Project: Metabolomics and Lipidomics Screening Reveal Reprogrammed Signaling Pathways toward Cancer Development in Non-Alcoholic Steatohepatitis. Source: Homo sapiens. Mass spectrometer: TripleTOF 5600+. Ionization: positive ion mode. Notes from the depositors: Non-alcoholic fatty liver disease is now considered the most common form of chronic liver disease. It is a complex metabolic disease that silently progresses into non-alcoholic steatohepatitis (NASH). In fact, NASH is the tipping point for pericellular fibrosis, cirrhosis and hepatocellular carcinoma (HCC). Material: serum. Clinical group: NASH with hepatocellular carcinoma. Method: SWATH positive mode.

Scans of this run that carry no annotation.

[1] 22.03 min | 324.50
pk 185.1156 17
pk 239.2345 30
pk 241.1786 13
pk 270.2778 14
pk 297.2248 29
pk 297.2776 19
pk 312.3615 42
pk 313.2721 100
pk 314.2754 26
pk 315.2496 14

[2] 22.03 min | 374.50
pk 149.0233 90
pk 319.2993 60
pk 336.3260 61
pk 337.3132 80
pk 339.2903 51
pk 353.2628 81
pk 354.3372 100
pk 357.2893 69
pk 361.2955 39
pk 363.3135 73

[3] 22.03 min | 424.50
pk 149.0225 22
pk 171.1372 100
pk 387.3240 34
pk 403.3272 32
pk 404.3277 17
pk 405.3358 42
pk 411.3252 32
pk 413.3366 23
pk 417.3362 17
pk 421.3320 22

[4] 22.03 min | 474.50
pk 205.1589 37
pk 223.1688 100
pk 377.3403 38
pk 429.3401 41
pk 431.3529 56
pk 447.3460 92
pk 449.3616 52
pk 465.3609 40
pk 467.3727 39
pk 469.3290 58

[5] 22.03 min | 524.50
pk 391.3604 35
pk 485.4019 34
pk 501.3972 63
pk 503.4104 100
pk 504.4149 44
pk 505.3329 42
pk 517.3885 40
pk 519.4056 50
pk 521.4221 94
pk 522.4261 53

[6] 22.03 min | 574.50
pk 521.4256 34
pk 550.6331 49
pk 551.3743 58
pk 552.3795 28
pk 553.3865 31
pk 555.3519 34
pk 557.3672 58
pk 559.3846 56
pk 561.4135 100
pk 562.4198 37

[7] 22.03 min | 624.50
pk 603.4105 82
pk 605.4167 100
pk 606.4333 65
pk 607.4421 55
pk 609.4601 56
pk 613.4301 57
pk 615.4521 65
pk 617.4578 90
pk 619.4716 92
pk 621.4219 61

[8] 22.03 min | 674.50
pk 184.0735 50
pk 650.4562 50
pk 651.4539 70
pk 659.4188 42
pk 661.4089 34
pk 663.4484 100
pk 664.4516 51
pk 665.4344 43
pk 671.4186 41
pk 672.5225 45

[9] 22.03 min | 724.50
pk 184.0728 100
pk 701.4052 19
pk 701.5637 67
pk 702.5599 38
pk 703.5738 36
pk 707.4957 25
pk 711.4081 19
pk 715.4396 23
pk 716.5546 20
pk 717.4723 18

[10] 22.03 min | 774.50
pk 184.0738 100
pk 756.5545 71
pk 757.5571 43
pk 759.4685 32
pk 760.5811 32
pk 765.5422 27
pk 767.5540 38
pk 769.5547 35
pk 770.5168 25
pk 771.5263 27

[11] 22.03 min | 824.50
pk 184.0731 30
pk 803.4957 23
pk 804.5260 23
pk 806.5697 100
pk 807.5708 57
pk 808.5795 20
pk 809.5704 17
pk 820.5276 37
pk 821.5269 20
pk 822.5497 28

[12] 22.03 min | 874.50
pk 307.2664 14
pk 603.5394 12
pk 851.5561 27
pk 852.5588 14
pk 853.5740 15
pk 854.5743 10
pk 866.5821 13
pk 870.6194 100
pk 871.6214 54
pk 872.6277 21

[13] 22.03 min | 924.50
pk 307.2608 9
pk 897.6201 8
pk 901.5180 16
pk 909.5395 7
pk 910.6082 13
pk 911.6029 10
pk 914.6422 100
pk 915.6479 59
pk 916.6395 21
pk 917.6329 7

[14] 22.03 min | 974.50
pk 523.2555 15
pk 545.2421 11
pk 954.6263 23
pk 955.6345 26
pk 956.6362 13
pk 957.6182 14
pk 958.6727 100
pk 959.6721 62
pk 960.6609 20
pk 965.5079 12

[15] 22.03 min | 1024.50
pk 561.2145 30
pk 563.2062 23
pk 1002.6994 100
pk 1003.6833 70
pk 1004.6961 27
pk 1005.6740 22
pk 1006.6613 23
pk 1007.6273 26
pk 1019.5935 26
pk 1020.6008 23

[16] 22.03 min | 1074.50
pk 577.4007 55
pk 615.3459 45
pk 1058.6880 55
pk 1060.6912 43
pk 1064.6344 47
pk 1066.7186 52
pk 1067.6569 100
pk 1068.6011 42
pk 1068.6793 43
pk 1069.6472 46

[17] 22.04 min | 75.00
pk 51.0237 5
pk 53.0023 12
pk 53.0396 9
pk 55.0541 4
pk 59.0499 100
pk 60.0464 15
pk 61.0302 17
pk 69.0457 15
pk 70.0670 5
pk 72.0441 3

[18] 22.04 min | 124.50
pk 59.0497 100
pk 65.0390 61
pk 72.0815 30
pk 73.0659 60
pk 77.0393 39
pk 107.0739 27
pk 118.0868 88
pk 121.0287 40
pk 121.0903 28
pk 122.0960 42

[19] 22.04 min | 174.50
pk 73.0649 13
pk 81.0659 12
pk 102.0914 16
pk 107.0796 12
pk 135.1071 12
pk 149.0214 24
pk 158.0965 11
pk 158.1536 100
pk 159.1555 14
pk 170.0940 10

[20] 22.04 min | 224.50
pk 67.0534 34
pk 79.0533 36
pk 81.0686 30
pk 93.0691 37
pk 95.0842 30
pk 107.0844 28
pk 149.0231 77
pk 163.1478 33
pk 205.1589 100
pk 207.1703 29

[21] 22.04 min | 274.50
pk 57.0695 11
pk 67.0533 8
pk 71.0848 7
pk 81.0698 9
pk 95.0848 9
pk 149.0237 100
pk 150.0266 10
pk 158.1548 19
pk 270.2803 87
pk 271.2841 25

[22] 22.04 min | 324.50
pk 57.0702 14
pk 185.1190 22
pk 239.2400 28
pk 241.1825 14
pk 270.2837 17
pk 297.2288 39
pk 312.3654 50
pk 313.2768 100
pk 314.2797 27
pk 315.2533 24

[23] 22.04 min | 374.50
pk 149.0243 86
pk 319.3008 45
pk 336.3272 49
pk 337.3156 56
pk 339.2921 58
pk 353.2703 45
pk 354.3364 100
pk 357.2969 40
pk 361.2934 49
pk 363.3116 72

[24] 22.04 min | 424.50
pk 149.0243 14
pk 171.1389 100
pk 172.1426 15
pk 387.3261 29
pk 403.3276 24
pk 405.3434 28
pk 411.3278 33
pk 413.3383 17
pk 420.3346 15
pk 421.3392 16

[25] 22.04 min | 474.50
pk 205.1595 32
pk 223.1702 100
pk 377.3445 36
pk 413.3438 32
pk 429.3439 39
pk 431.3579 53
pk 447.3490 81
pk 449.3649 40
pk 465.3641 35
pk 469.3329 58

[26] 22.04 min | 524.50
pk 391.3594 34
pk 485.4029 33
pk 501.3973 68
pk 503.4114 99
pk 504.4178 45
pk 505.3325 40
pk 517.3906 46
pk 519.4053 46
pk 521.4225 100
pk 522.4274 54

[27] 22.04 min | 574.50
pk 550.6288 45
pk 551.3721 59
pk 552.3782 27
pk 553.3829 32
pk 555.3505 31
pk 557.3644 68
pk 558.3668 29
pk 559.3801 61
pk 561.4091 100
pk 562.4142 35

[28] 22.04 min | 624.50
pk 603.4105 91
pk 605.4178 100
pk 607.4507 64
pk 609.4554 65
pk 610.1899 71
pk 611.4138 61
pk 615.4509 94
pk 617.4598 100
pk 619.4619 97
pk 620.4501 66

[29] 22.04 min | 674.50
pk 184.0743 50
pk 607.3899 27
pk 650.4565 43
pk 651.4499 54
pk 652.4460 29
pk 663.4553 100
pk 664.4597 50
pk 665.4452 36
pk 671.4238 31
pk 672.5325 44

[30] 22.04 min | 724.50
pk 184.0734 100
pk 307.2643 19
pk 701.4066 17
pk 701.5610 64
pk 702.5659 39
pk 703.5737 45
pk 707.4972 15
pk 715.4343 27
pk 716.5535 21
pk 717.5526 15

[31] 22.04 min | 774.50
pk 184.0737 100
pk 756.5625 72
pk 757.5543 53
pk 758.5676 25
pk 759.4684 41
pk 760.5826 30
pk 767.5526 41
pk 768.5482 26
pk 769.5543 35
pk 770.5369 30

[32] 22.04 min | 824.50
pk 184.0752 26
pk 307.2668 14
pk 803.4980 15
pk 806.5728 100
pk 807.5779 51
pk 808.5847 21
pk 809.5721 16
pk 820.5279 29
pk 821.5354 17
pk 822.5532 19

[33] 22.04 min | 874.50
pk 307.2646 12
pk 603.5346 9
pk 851.5515 32
pk 852.5577 17
pk 853.5627 20
pk 854.5806 12
pk 866.5851 12
pk 870.6160 100
pk 871.6221 52
pk 872.6227 22

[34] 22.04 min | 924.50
pk 307.2645 13
pk 897.6143 10
pk 901.5248 17
pk 902.5336 9
pk 910.6161 17
pk 911.6119 11
pk 914.6433 100
pk 915.6464 54
pk 916.6511 23
pk 919.6039 8

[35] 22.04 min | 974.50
pk 307.2656 13
pk 507.2845 16
pk 523.2578 23
pk 545.2399 19
pk 953.6174 13
pk 954.6401 30
pk 955.6417 19
pk 958.6713 100
pk 959.6675 61
pk 960.6635 24

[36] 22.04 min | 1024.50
pk 543.2387 19
pk 561.2137 34
pk 577.3874 27
pk 1002.6928 100
pk 1003.6993 62
pk 1004.6871 29
pk 1011.5954 25
pk 1013.5442 22
pk 1019.5989 31
pk 1020.6036 28

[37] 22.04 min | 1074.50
pk 543.2272 37
pk 615.3386 58
pk 1051.5560 36
pk 1054.6501 41
pk 1062.6757 38
pk 1063.6311 57
pk 1064.5715 36
pk 1065.6844 64
pk 1067.6536 100
pk 1068.6698 40

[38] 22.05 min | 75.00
pk 53.0025 23
pk 53.0394 10
pk 55.0551 6
pk 58.0662 4
pk 59.0501 100
pk 60.0457 22
pk 60.0814 3
pk 61.0332 11
pk 69.0455 17
pk 70.0647 8

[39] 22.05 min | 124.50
pk 58.0644 74
pk 59.0487 99
pk 65.0380 71
pk 72.0797 48
pk 73.0641 72
pk 77.0378 56
pk 108.0782 50
pk 109.0074 51
pk 118.0849 100
pk 122.0943 71

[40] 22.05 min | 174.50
pk 57.0694 10
pk 73.0641 13
pk 93.0610 8
pk 102.0904 18
pk 135.1048 9
pk 149.0221 23
pk 156.0794 9
pk 158.0988 13
pk 158.1538 100
pk 159.1598 12

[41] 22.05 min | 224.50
pk 67.0545 28
pk 81.0696 31
pk 93.0706 30
pk 95.0856 26
pk 135.1170 30
pk 149.0247 92
pk 163.1477 32
pk 205.1592 100
pk 217.1096 26
pk 220.1821 31

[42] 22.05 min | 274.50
pk 57.0707 11
pk 67.0549 8
pk 71.0862 8
pk 81.0707 10
pk 95.0861 10
pk 149.0247 100
pk 150.0279 11
pk 158.1554 20
pk 270.2811 80
pk 271.2849 26

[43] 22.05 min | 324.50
pk 95.0862 14
pk 185.1187 25
pk 239.2388 26
pk 241.1812 20
pk 270.2778 17
pk 297.2269 56
pk 312.3630 63
pk 313.2754 100
pk 314.2790 25
pk 315.2467 26

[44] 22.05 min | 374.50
pk 149.0240 79
pk 265.2544 51
pk 319.3004 65
pk 336.3283 61
pk 337.3138 60
pk 338.3327 34
pk 339.2899 47
pk 354.3373 100
pk 357.2955 48
pk 363.3097 56

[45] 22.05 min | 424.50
pk 171.1385 100
pk 172.1431 14
pk 387.3274 21
pk 401.3369 14
pk 403.3314 25
pk 405.3405 26
pk 411.3254 25
pk 413.3429 14
pk 420.3352 13
pk 421.3332 14

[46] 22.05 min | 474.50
pk 223.1711 100
pk 429.3448 41
pk 431.3593 45
pk 447.3519 79
pk 448.3550 33
pk 449.3661 38
pk 457.3707 35
pk 465.3670 47
pk 467.3735 38
pk 469.3326 52

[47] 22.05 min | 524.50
pk 391.3582 34
pk 485.4007 33
pk 501.3980 73
pk 503.4108 93
pk 504.4166 42
pk 505.3326 35
pk 517.3922 42
pk 519.4053 42
pk 521.4229 100
pk 522.4272 46

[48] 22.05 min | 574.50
pk 279.2337 29
pk 521.4214 40
pk 550.6297 51
pk 551.3723 56
pk 553.3877 33
pk 555.3487 37
pk 557.3634 58
pk 559.3812 53
pk 561.4108 100
pk 562.4182 39

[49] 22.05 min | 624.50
pk 601.3813 57
pk 603.4027 72
pk 603.5302 58
pk 605.4152 96
pk 607.4364 62
pk 610.1811 64
pk 615.4423 85
pk 617.4570 83
pk 619.4674 100
pk 621.4106 69

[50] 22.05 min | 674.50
pk 184.0727 51
pk 607.3857 29
pk 650.4623 43
pk 651.4644 58
pk 652.4432 27
pk 661.4006 45
pk 663.4493 100
pk 664.4540 56
pk 671.4177 37
pk 672.5235 59

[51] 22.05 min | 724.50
pk 184.0732 100
pk 307.2649 17
pk 701.5635 60
pk 702.5655 35
pk 703.5769 34
pk 704.5749 17
pk 711.4126 18
pk 715.4439 23
pk 716.5513 21
pk 717.4780 16

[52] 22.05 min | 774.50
pk 184.0740 100
pk 307.2654 30
pk 756.5557 86
pk 757.5519 48
pk 759.4778 42
pk 765.5344 28
pk 767.5442 36
pk 768.5426 35
pk 769.5552 34
pk 771.5325 24

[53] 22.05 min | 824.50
pk 184.0742 31
pk 307.2643 19
pk 803.4915 24
pk 804.5334 24
pk 806.5715 100
pk 807.5749 59
pk 808.5806 24
pk 820.5258 40
pk 821.5294 23
pk 822.5441 23

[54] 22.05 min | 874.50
pk 307.2632 14
pk 851.5532 38
pk 852.5551 21
pk 853.5702 19
pk 854.5786 8
pk 866.5759 9
pk 867.5846 10
pk 870.6151 100
pk 871.6173 53
pk 872.6202 22

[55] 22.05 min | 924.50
pk 307.2620 11
pk 627.5375 12
pk 897.6061 8
pk 901.5244 15
pk 910.5984 21
pk 911.6030 11
pk 914.6404 100
pk 915.6477 56
pk 916.6553 21
pk 920.6025 6

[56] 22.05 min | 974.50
pk 307.2669 15
pk 507.2820 13
pk 523.2625 24
pk 545.2378 14
pk 954.6414 30
pk 955.6384 19
pk 956.6442 18
pk 958.6743 100
pk 959.6699 69
pk 960.6660 34

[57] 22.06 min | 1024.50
pk 1002.6833 100
pk 1003.6274 32
pk 1003.6946 35
pk 1005.6176 26
pk 1007.5542 30
pk 1011.5694 43
pk 1013.5554 29
pk 1018.6240 27
pk 1019.5974 42
pk 1020.5894 45

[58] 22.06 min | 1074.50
pk 543.2272 39
pk 561.4106 40
pk 1051.5640 39
pk 1052.4955 39
pk 1055.6559 41
pk 1060.6165 45
pk 1063.6296 46
pk 1067.6467 100
pk 1068.6409 83
pk 1069.6882 68

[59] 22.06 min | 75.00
pk 53.0035 19
pk 53.0389 9
pk 58.0282 6
pk 59.0490 100
pk 60.0448 23
pk 61.0300 6
pk 65.0392 5
pk 69.0446 14
pk 70.0646 8
pk 73.0599 5

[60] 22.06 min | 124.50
pk 58.0639 40
pk 59.0484 100
pk 65.0377 62
pk 72.0800 42
pk 73.0643 55
pk 77.0374 47
pk 108.0795 35
pk 118.0868 83
pk 121.0274 45
pk 122.0939 41

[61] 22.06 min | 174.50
pk 57.0691 11
pk 93.0630 11
pk 102.0888 20
pk 135.1033 17
pk 149.0237 23
pk 152.1445 11
pk 158.0962 11
pk 158.1538 100
pk 159.1577 12
pk 170.0988 14

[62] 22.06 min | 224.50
pk 93.0706 19
pk 95.0856 23
pk 135.1180 25
pk 145.1021 24
pk 149.0236 73
pk 163.1485 26
pk 205.1598 100
pk 207.1757 18
pk 217.1076 18
pk 220.1831 31

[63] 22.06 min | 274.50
pk 57.0704 11
pk 67.0543 8
pk 71.0860 7
pk 81.0704 10
pk 95.0858 9
pk 149.0244 100
pk 150.0280 9
pk 158.1549 17
pk 270.2806 74
pk 271.2845 24

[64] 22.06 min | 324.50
pk 185.1183 25
pk 239.2361 27
pk 270.2778 24
pk 297.2272 49
pk 297.2795 30
pk 312.3620 70
pk 313.2750 100
pk 314.2765 25
pk 315.2464 39
pk 319.2877 18

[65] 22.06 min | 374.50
pk 149.0238 88
pk 265.2540 53
pk 319.3028 61
pk 336.3275 58
pk 337.3198 63
pk 339.2907 61
pk 353.2684 55
pk 354.3365 100
pk 357.2958 48
pk 363.3013 53

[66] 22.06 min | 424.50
pk 149.0231 12
pk 171.1379 100
pk 172.1414 15
pk 387.3266 16
pk 403.3260 21
pk 404.3157 11
pk 405.3406 19
pk 411.3274 16
pk 417.3358 11
pk 420.3308 14

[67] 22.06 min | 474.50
pk 205.1592 43
pk 223.1703 100
pk 377.3429 43
pk 429.3400 50
pk 431.3535 59
pk 447.3488 81
pk 449.3626 49
pk 465.3640 59
pk 467.3736 41
pk 469.3321 61

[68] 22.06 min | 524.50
pk 391.3589 36
pk 485.4023 36
pk 501.3975 81
pk 502.4012 34
pk 503.4107 98
pk 504.4149 38
pk 517.3918 45
pk 519.4066 49
pk 521.4232 100
pk 522.4271 54

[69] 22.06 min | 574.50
pk 279.2337 29
pk 550.6312 51
pk 551.3731 53
pk 553.3907 30
pk 555.3499 32
pk 557.3638 63
pk 558.3671 29
pk 559.3796 56
pk 561.4101 100
pk 562.4151 39

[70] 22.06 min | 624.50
pk 603.4069 74
pk 605.4099 100
pk 607.4429 79
pk 609.4587 61
pk 610.1821 75
pk 613.4319 62
pk 615.4442 73
pk 617.4575 71
pk 619.4763 67
pk 621.4208 74

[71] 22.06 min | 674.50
pk 184.0725 45
pk 650.4560 38
pk 651.4455 49
pk 653.4164 32
pk 661.3953 39
pk 663.4508 100
pk 664.4537 51
pk 665.4401 43
pk 671.4099 33
pk 672.5305 49

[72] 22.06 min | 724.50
pk 184.0733 100
pk 307.2643 16
pk 701.5627 64
pk 702.5646 38
pk 703.5766 40
pk 704.5760 19
pk 715.4338 20
pk 716.4506 14
pk 716.5471 19
pk 721.4939 14

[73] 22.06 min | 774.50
pk 184.0732 100
pk 307.2639 30
pk 756.5553 68
pk 757.5569 50
pk 758.5651 30
pk 759.4718 29
pk 760.5699 30
pk 767.5482 34
pk 769.5606 33
pk 772.5806 26

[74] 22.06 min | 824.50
pk 184.0733 33
pk 307.2639 21
pk 803.4937 31
pk 804.5170 24
pk 806.5688 100
pk 807.5725 59
pk 808.5746 21
pk 820.5261 34
pk 821.5270 17
pk 822.5513 19

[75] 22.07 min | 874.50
pk 307.2632 15
pk 603.5296 9
pk 851.5522 42
pk 852.5573 24
pk 853.5688 21
pk 854.5626 10
pk 866.5740 10
pk 870.6148 100
pk 871.6164 56
pk 872.6184 20

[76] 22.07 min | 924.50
pk 307.2659 10
pk 627.5368 10
pk 901.5235 20
pk 902.5197 12
pk 910.5848 18
pk 911.6078 8
pk 914.6465 100
pk 915.6486 53
pk 916.6502 22
pk 917.6448 6

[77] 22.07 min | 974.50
pk 507.2799 17
pk 523.2618 19
pk 545.2448 18
pk 954.6415 34
pk 955.6520 20
pk 958.6736 100
pk 959.6720 72
pk 960.6846 26
pk 963.4866 19
pk 971.6527 15

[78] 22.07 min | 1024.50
pk 533.3651 34
pk 557.3582 40
pk 559.3670 38
pk 561.2159 59
pk 577.3864 39
pk 579.3482 43
pk 1002.6841 80
pk 1003.6774 100
pk 1014.5876 36
pk 1019.6194 47

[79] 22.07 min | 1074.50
pk 543.2308 52
pk 561.4094 53
pk 577.3789 56
pk 615.3446 47
pk 1055.6536 43
pk 1061.7020 52
pk 1063.6223 43
pk 1065.6758 39
pk 1067.6625 100
pk 1072.6769 48

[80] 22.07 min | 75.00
pk 53.0007 11
pk 53.0375 9
pk 56.0502 4
pk 58.9908 4
pk 59.0481 100
pk 60.0441 15
pk 61.0270 4
pk 65.0371 5
pk 69.0435 18
pk 70.0643 4

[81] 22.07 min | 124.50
pk 58.0630 30
pk 59.0483 100
pk 65.0373 59
pk 73.0635 50
pk 77.0372 35
pk 93.0566 34
pk 107.0727 26
pk 108.0779 27
pk 118.0844 69
pk 122.0963 43

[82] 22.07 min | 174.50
pk 73.0653 13
pk 102.0914 14
pk 133.0776 9
pk 135.1120 21
pk 149.0244 23
pk 158.0986 9
pk 158.1551 100
pk 159.1597 14
pk 170.0971 14
pk 172.1096 8

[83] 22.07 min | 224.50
pk 67.0538 31
pk 81.0703 34
pk 91.0536 30
pk 93.0697 46
pk 121.1014 35
pk 135.1183 31
pk 149.0236 95
pk 205.1590 100
pk 207.1629 33
pk 220.1833 48

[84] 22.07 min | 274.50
pk 57.0698 9
pk 71.0858 7
pk 81.0704 7
pk 95.0857 7
pk 149.0241 100
pk 150.0273 11
pk 158.1545 21
pk 256.3013 8
pk 270.2805 86
pk 271.2835 25

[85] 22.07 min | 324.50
pk 95.0834 21
pk 185.1158 28
pk 239.2352 33
pk 241.1773 22
pk 297.2258 46
pk 297.2760 21
pk 312.3623 64
pk 313.2739 100
pk 315.2467 26
pk 319.2941 24

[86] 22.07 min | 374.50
pk 149.0242 70
pk 265.2562 78
pk 319.3019 73
pk 336.3257 61
pk 337.3155 62
pk 339.2889 95
pk 354.3387 100
pk 355.3374 46
pk 357.2985 76
pk 369.3418 35

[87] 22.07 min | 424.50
pk 149.0240 11
pk 171.1381 100
pk 172.1425 14
pk 387.3298 18
pk 403.3322 21
pk 405.3435 21
pk 411.3243 19
pk 413.3415 10
pk 420.3331 13
pk 421.3352 13

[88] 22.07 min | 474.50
pk 223.1704 100
pk 279.2348 41
pk 377.3436 38
pk 429.3444 41
pk 431.3531 50
pk 447.3487 81
pk 449.3643 42
pk 465.3658 42
pk 467.3756 33
pk 469.3371 50

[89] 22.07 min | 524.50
pk 391.3593 32
pk 485.4010 36
pk 501.3951 91
pk 502.3991 40
pk 503.4098 98
pk 504.4143 45
pk 517.3870 43
pk 519.4052 47
pk 521.4202 100
pk 522.4245 46

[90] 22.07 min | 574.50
pk 521.4218 29
pk 550.6299 52
pk 551.3714 51
pk 553.3860 30
pk 555.3498 37
pk 557.3633 69
pk 558.3688 35
pk 559.3793 58
pk 561.4123 100
pk 562.4176 35

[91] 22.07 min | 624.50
pk 601.3950 46
pk 603.4057 62
pk 605.4200 100
pk 606.4301 54
pk 607.4497 71
pk 609.4468 48
pk 610.1863 58
pk 615.4483 85
pk 617.4581 73
pk 619.4782 69

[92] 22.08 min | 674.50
pk 184.0738 52
pk 607.3927 31
pk 650.4599 45
pk 651.4545 53
pk 661.4047 47
pk 663.4503 100
pk 664.4602 54
pk 665.4504 33
pk 671.4208 31
pk 672.5295 51

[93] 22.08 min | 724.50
pk 184.0735 100
pk 307.2643 15
pk 701.4214 20
pk 701.5601 67
pk 702.5650 35
pk 703.5709 40
pk 704.5640 18
pk 715.4382 17
pk 716.5442 31
pk 721.5015 15

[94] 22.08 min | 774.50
pk 184.0725 100
pk 307.2620 39
pk 756.5532 73
pk 757.5520 58
pk 759.4711 44
pk 760.5836 32
pk 765.5325 32
pk 767.5460 40
pk 768.5327 29
pk 769.5435 30

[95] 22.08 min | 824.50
pk 184.0734 30
pk 307.2656 21
pk 803.4927 43
pk 804.5179 35
pk 805.5256 21
pk 806.5668 100
pk 807.5687 56
pk 808.5767 21
pk 820.5284 34
pk 822.5452 21

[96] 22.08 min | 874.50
pk 307.2650 15
pk 603.5358 9
pk 851.5538 51
pk 852.5579 27
pk 853.5731 21
pk 854.5757 11
pk 866.5861 9
pk 870.6211 100
pk 871.6210 55
pk 872.6224 21

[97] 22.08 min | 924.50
pk 307.2664 10
pk 901.5156 21
pk 902.5211 13
pk 903.5464 9
pk 910.6042 19
pk 911.6143 20
pk 914.6491 100
pk 915.6522 63
pk 916.6437 23
pk 919.6038 12

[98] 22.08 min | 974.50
pk 507.2841 23
pk 523.2568 33
pk 543.2319 15
pk 545.2429 15
pk 954.6323 43
pk 955.6501 18
pk 958.6663 100
pk 959.6612 52
pk 960.6716 16
pk 969.6397 15

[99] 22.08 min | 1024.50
pk 561.2126 55
pk 1002.6863 100
pk 1003.5814 55
pk 1003.6827 67
pk 1006.6616 71
pk 1009.5519 48
pk 1011.5541 58
pk 1019.5891 94
pk 1020.6565 57
pk 1022.7527 73

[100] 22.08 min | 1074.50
pk 543.2253 71
pk 557.3642 59
pk 561.4065 66
pk 1051.5656 83
pk 1053.5470 65
pk 1056.6550 63
pk 1058.7057 67
pk 1067.6420 75
pk 1068.6687 100
pk 1072.6086 54

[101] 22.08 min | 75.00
pk 51.0226 6
pk 53.0010 21
pk 53.0370 9
pk 55.0544 5
pk 59.0483 100
pk 60.0430 18
pk 61.0286 13
pk 65.0376 5
pk 69.0428 19
pk 70.0633 6

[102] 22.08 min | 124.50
pk 58.0654 37
pk 59.0488 100
pk 65.0389 55
pk 73.0651 50
pk 77.0393 24
pk 93.0571 24
pk 107.0738 32
pk 108.0825 26
pk 118.0864 74
pk 122.0969 31

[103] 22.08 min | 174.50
pk 57.0698 10
pk 73.0652 9
pk 93.0668 11
pk 102.0929 14
pk 135.1084 12
pk 149.0238 24
pk 158.1001 13
pk 158.1553 100
pk 159.1587 13
pk 163.1305 10

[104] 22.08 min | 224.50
pk 67.0542 30
pk 81.0704 29
pk 93.0706 43
pk 95.0863 31
pk 135.0805 30
pk 135.1173 29
pk 145.1009 31
pk 149.0228 78
pk 163.1487 36
pk 205.1587 100

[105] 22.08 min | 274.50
pk 57.0694 9
pk 67.0538 8
pk 71.0847 7
pk 81.0687 9
pk 95.0842 9
pk 149.0227 100
pk 150.0260 12
pk 158.1536 19
pk 270.2794 74
pk 271.2822 22

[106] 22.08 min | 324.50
pk 239.2352 29
pk 270.2761 34
pk 297.2248 64
pk 297.2769 42
pk 312.3628 67
pk 313.2285 26
pk 313.2713 100
pk 314.2749 26
pk 315.2420 34
pk 319.2950 40

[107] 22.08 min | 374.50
pk 149.0242 83
pk 265.2537 48
pk 319.3004 76
pk 336.3272 59
pk 337.3177 53
pk 339.2929 50
pk 354.3368 100
pk 355.3351 39
pk 357.2958 46
pk 363.3015 45

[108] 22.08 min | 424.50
pk 149.0254 11
pk 171.1391 100
pk 172.1433 15
pk 387.3272 17
pk 403.3531 10
pk 405.3478 19
pk 411.3294 19
pk 417.3365 12
pk 420.3336 15
pk 421.3408 16

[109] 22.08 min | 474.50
pk 223.1706 100
pk 411.3302 32
pk 429.3389 37
pk 431.3549 40
pk 447.3513 79
pk 449.3643 38
pk 457.3654 39
pk 463.3549 34
pk 465.3696 47
pk 469.3326 52

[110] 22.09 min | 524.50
pk 465.3758 33
pk 485.4012 31
pk 501.3975 100
pk 502.4016 39
pk 503.4111 80
pk 504.4152 35
pk 517.3882 44
pk 519.4060 44
pk 521.4217 87
pk 522.4265 45

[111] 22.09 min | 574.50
pk 279.2327 28
pk 521.4200 43
pk 550.6287 53
pk 551.3691 45
pk 555.3445 32
pk 557.3584 81
pk 558.3648 29
pk 559.3774 57
pk 561.4079 100
pk 562.4126 41

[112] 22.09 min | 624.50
pk 603.4100 69
pk 603.5337 58
pk 605.4209 99
pk 607.4438 76
pk 610.1871 62
pk 613.4337 73
pk 615.4499 90
pk 617.4604 100
pk 619.4726 58
pk 620.4585 55

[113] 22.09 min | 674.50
pk 184.0749 42
pk 381.1528 32
pk 650.4501 41
pk 651.4562 46
pk 653.4196 33
pk 661.4052 43
pk 663.4562 100
pk 664.4590 48
pk 665.4446 40
pk 672.5277 46

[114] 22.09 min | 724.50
pk 184.0734 100
pk 307.2629 15
pk 701.4069 16
pk 701.5638 57
pk 702.5592 36
pk 703.5742 38
pk 704.5671 15
pk 715.4473 17
pk 716.5466 24
pk 719.5283 18

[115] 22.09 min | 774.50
pk 184.0730 100
pk 307.2638 36
pk 756.5568 82
pk 757.5574 48
pk 759.4637 35
pk 760.5694 30
pk 761.5582 38
pk 765.5430 32
pk 767.5481 37
pk 770.5300 32

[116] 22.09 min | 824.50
pk 184.0742 30
pk 307.2657 23
pk 803.4987 47
pk 804.5059 29
pk 805.5236 23
pk 806.5717 100
pk 807.5798 51
pk 808.5757 23
pk 820.5312 30
pk 822.5524 22

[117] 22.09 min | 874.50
pk 307.2665 14
pk 851.5563 52
pk 852.5560 29
pk 853.5783 23
pk 854.5601 11
pk 855.5734 7
pk 866.5837 10
pk 870.6214 100
pk 871.6218 55
pk 872.6220 19

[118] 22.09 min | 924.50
pk 307.2679 11
pk 901.5254 27
pk 902.5136 16
pk 903.5272 10
pk 910.6034 18
pk 911.6051 14
pk 914.6431 100
pk 915.6477 55
pk 916.6469 21
pk 917.6516 9
